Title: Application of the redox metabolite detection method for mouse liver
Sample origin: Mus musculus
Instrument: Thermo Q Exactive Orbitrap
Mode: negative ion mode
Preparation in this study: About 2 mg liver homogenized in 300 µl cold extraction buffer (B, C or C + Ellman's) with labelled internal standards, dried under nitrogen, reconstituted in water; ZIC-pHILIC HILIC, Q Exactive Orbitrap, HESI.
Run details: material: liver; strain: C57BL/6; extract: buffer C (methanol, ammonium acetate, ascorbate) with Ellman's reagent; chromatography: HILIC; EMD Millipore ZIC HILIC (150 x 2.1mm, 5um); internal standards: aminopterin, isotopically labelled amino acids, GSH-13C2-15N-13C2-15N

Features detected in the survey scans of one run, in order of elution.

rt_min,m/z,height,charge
1.84,890.560,9.8e4,1
1.84,313.078,7.9e4,-
1.84,507.273,7.6e4,-
1.84,313.165,5.1e4,-
1.84,255.244,4.8e4,-
1.84,241.145,4.0e4,-
1.84,696.473,4.0e4,-
1.84,257.990,3.9e4,-
1.84,429.374,3.4e4,-
1.84,531.272,3.4e4,-
1.84,434.238,3.2e4,-
1.86,870.592,4.7e5,1
1.86,840.546,4.5e5,1
1.86,305.249,3.5e5,1
1.86,892.576,2.7e5,1
1.86,714.511,2.0e5,-
1.86,864.545,1.8e5,1
1.86,312.172,1.8e5,1
1.86,307.264,1.7e5,1
1.86,790.541,1.4e5,-
1.86,90.954,1.4e5,-
1.86,331.265,1.2e5,1
1.86,756.559,1.2e5,1
1.86,672.471,8.4e4,-
1.86,96.287,7.8e4,-
1.86,509.289,7.8e4,1
1.86,93.621,7.7e4,-
1.86,721.483,6.6e4,-
1.86,719.468,6.4e4,-
1.86,96.285,6.1e4,-
1.86,804.556,5.8e4,-
1.86,93.619,5.7e4,-
1.86,91.064,5.5e4,-
1.86,363.182,5.4e4,-
1.86,150.002,4.6e4,-
1.86,321.220,4.5e4,-
1.86,347.187,4.5e4,-
1.86,84.726,4.0e4,-
1.86,255.251,3.4e4,-
1.86,471.756,3.3e4,-
1.88,257.240,1.9e5,-
1.89,766.544,4.0e5,1
1.89,251.202,9.2e4,-
1.89,673.485,8.4e4,1
1.89,377.198,7.9e4,-
1.89,297.244,6.8e4,-
1.89,780.559,6.1e4,-
1.89,291.124,5.4e4,-
1.89,224.002,5.3e4,-
1.89,187.098,5.3e4,-
1.89,270.252,5.0e4,-
1.89,556.277,4.8e4,-
1.89,275.202,4.8e4,-
1.89,483.312,4.1e4,-
1.89,213.015,4.0e4,-
1.89,259.985,3.7e4,-
1.89,267.196,3.5e4,-
1.91,302.221,1.4e5,-
1.91,695.469,8.1e4,-
1.91,310.283,3.7e4,-
1.91,347.035,2.8e5,1
1.91,817.547,2.5e5,-
1.91,671.468,1.9e5,-
1.91,267.233,1.8e5,1
1.91,239.060,1.7e5,-
1.91,289.980,1.7e5,-
1.91,697.485,1.6e5,1
1.91,332.006,1.3e5,-
1.91,794.559,1.1e5,-
1.91,349.009,1.1e5,1
1.91,90.952,1.0e5,-
1.91,715.515,8.5e4,-
1.91,274.001,7.7e4,-
1.91,223.170,7.2e4,-
1.91,391.025,6.9e4,-
1.91,494.295,6.7e4,-
1.91,298.979,6.5e4,-
1.91,91.065,6.4e4,-
1.91,275.979,6.2e4,-
1.91,265.029,5.7e4,-
1.91,324.091,5.2e4,-
1.91,126.020,5.1e4,-
1.91,400.217,4.8e4,-
1.91,474.690,4.7e4,-
1.91,290.990,4.6e4,-
1.91,847.006,4.6e4,-
1.91,269.212,4.2e4,1
1.91,251.013,4.2e4,-
1.91,204.078,4.1e4,-
1.91,371.066,4.0e4,-
1.91,492.279,3.9e4,-
1.91,271.228,3.9e4,-
1.91,299.259,3.7e4,-
1.91,295.228,3.7e4,-
1.91,248.582,3.2e4,-
1.93,275.008,1.7e5,1
1.94,227.997,4.5e5,1
1.94,792.544,2.3e5,1
1.94,169.992,2.3e5,-
1.94,152.989,2.0e5,-
